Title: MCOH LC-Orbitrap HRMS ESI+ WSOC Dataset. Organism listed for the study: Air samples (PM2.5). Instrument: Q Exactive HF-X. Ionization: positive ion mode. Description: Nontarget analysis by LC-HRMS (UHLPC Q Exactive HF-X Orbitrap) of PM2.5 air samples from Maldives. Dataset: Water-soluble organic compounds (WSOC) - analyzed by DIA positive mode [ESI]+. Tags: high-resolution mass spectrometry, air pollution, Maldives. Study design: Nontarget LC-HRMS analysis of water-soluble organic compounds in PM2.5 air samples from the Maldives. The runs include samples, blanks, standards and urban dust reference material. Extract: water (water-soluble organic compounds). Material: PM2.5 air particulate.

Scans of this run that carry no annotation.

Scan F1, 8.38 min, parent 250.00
m/z 59.0606 <999> | 89.0657 <452> | 113.0345 <205> | 244.0927 <184> | 69.9924 <154> | 91.0594 <136> | 200.0664 <134> | 182.0560 <99> | 65.0387 <97> | 133.0858 <90> | 95.0534 <80> | 131.9613 <77> | 93.0741 <75> | 79.0590 <75>

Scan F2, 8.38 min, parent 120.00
m/z 60.0446 <999> | 58.0653 <421> | 55.0545 <335> | 110.0600 <313> | 59.0732 <290> | 118.0862 <240> | 67.0543 <195> | 91.0593 <188> | 79.0590 <170> | 55.0181 <163> | 97.0680 <152> | 65.0387 <126> | 83.0678 <103> | 95.0534 <102>

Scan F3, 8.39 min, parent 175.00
m/z 97.0680 <999> | 148.0868 <926> | 63.9287 <641> | 79.0590 <634> | 91.0593 <625> | 62.9292 <575> | 95.0534 <543> | 138.9926 <528> | 65.0387 <485> | 118.0862 <475> | 72.0444 <460> | 93.0741 <453> | 81.0772 <446> | 163.0180 <443>

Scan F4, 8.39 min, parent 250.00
m/z 59.0606 <999> | 89.0657 <299> | 113.0345 <212> | 244.0926 <205> | 69.9924 <174> | 91.0594 <152> | 200.0664 <136> | 65.0387 <107> | 182.0560 <100> | 79.0590 <84> | 95.0534 <83> | 70.0288 <82> | 149.9719 <75> | 115.0542 <71>

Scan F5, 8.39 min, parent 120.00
m/z 60.0446 <999> | 58.0653 <410> | 55.0545 <317> | 59.0732 <314> | 110.0600 <314> | 118.0862 <255> | 67.0543 <200> | 91.0593 <184> | 79.0590 <181> | 55.0181 <175> | 97.0680 <158> | 65.0387 <116> | 53.0389 <114> | 62.9292 <101>

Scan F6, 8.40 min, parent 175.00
m/z 97.0681 <999> | 148.0868 <959> | 138.9926 <727> | 63.9287 <648> | 62.9292 <645> | 79.0590 <605> | 91.0593 <576> | 118.0862 <495> | 65.0387 <492> | 72.0444 <477> | 81.0772 <459> | 95.0534 <452> | 89.0770 <441> | 55.0545 <421>

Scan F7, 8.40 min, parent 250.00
m/z 59.0606 <999> | 89.0657 <219> | 113.0345 <217> | 244.0926 <209> | 69.9924 <178> | 91.0593 <161> | 200.0663 <130> | 182.0559 <110> | 65.0387 <105> | 95.0534 <97> | 70.0288 <90> | 79.0590 <84> | 149.9719 <83> | 53.0389 <77>

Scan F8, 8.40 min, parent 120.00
m/z 60.0446 <999> | 58.0654 <460> | 59.0732 <342> | 55.0545 <338> | 110.0600 <334> | 118.0862 <255> | 67.0543 <191> | 91.0594 <182> | 97.0681 <161> | 79.0590 <159> | 55.0181 <156> | 65.0387 <139> | 83.0678 <116> | 53.0389 <107>

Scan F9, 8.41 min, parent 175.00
m/z 97.0681 <999> | 148.0868 <870> | 138.9927 <860> | 62.9292 <645> | 63.9287 <605> | 79.0590 <580> | 91.0594 <559> | 89.0770 <532> | 72.0444 <512> | 95.0534 <492> | 118.0862 <472> | 81.0772 <462> | 65.0387 <437> | 140.9909 <413>

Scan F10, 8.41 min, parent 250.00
m/z 59.0606 <999> | 113.0345 <234> | 244.0926 <199> | 69.9924 <183> | 91.0593 <162> | 89.0657 <159> | 200.0663 <138> | 65.0387 <116> | 182.0560 <112> | 70.0288 <104> | 95.0534 <103> | 79.0590 <95> | 53.0389 <88> | 93.0741 <83>

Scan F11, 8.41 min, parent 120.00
m/z 60.0446 <999> | 58.0654 <449> | 55.0545 <343> | 110.0600 <329> | 59.0732 <321> | 118.0862 <267> | 67.0543 <211> | 91.0594 <187> | 79.0590 <180> | 55.0181 <152> | 97.0681 <149> | 65.0387 <134> | 83.0678 <119> | 95.0534 <118>

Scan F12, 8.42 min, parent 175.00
m/z 97.0680 <999> | 148.0868 <911> | 138.9926 <669> | 89.0769 <621> | 63.9287 <567> | 114.0549 <547> | 79.0589 <535> | 91.0593 <520> | 72.0444 <515> | 62.9292 <500> | 118.0862 <483> | 95.0534 <429> | 81.0772 <397> | 65.0387 <394>
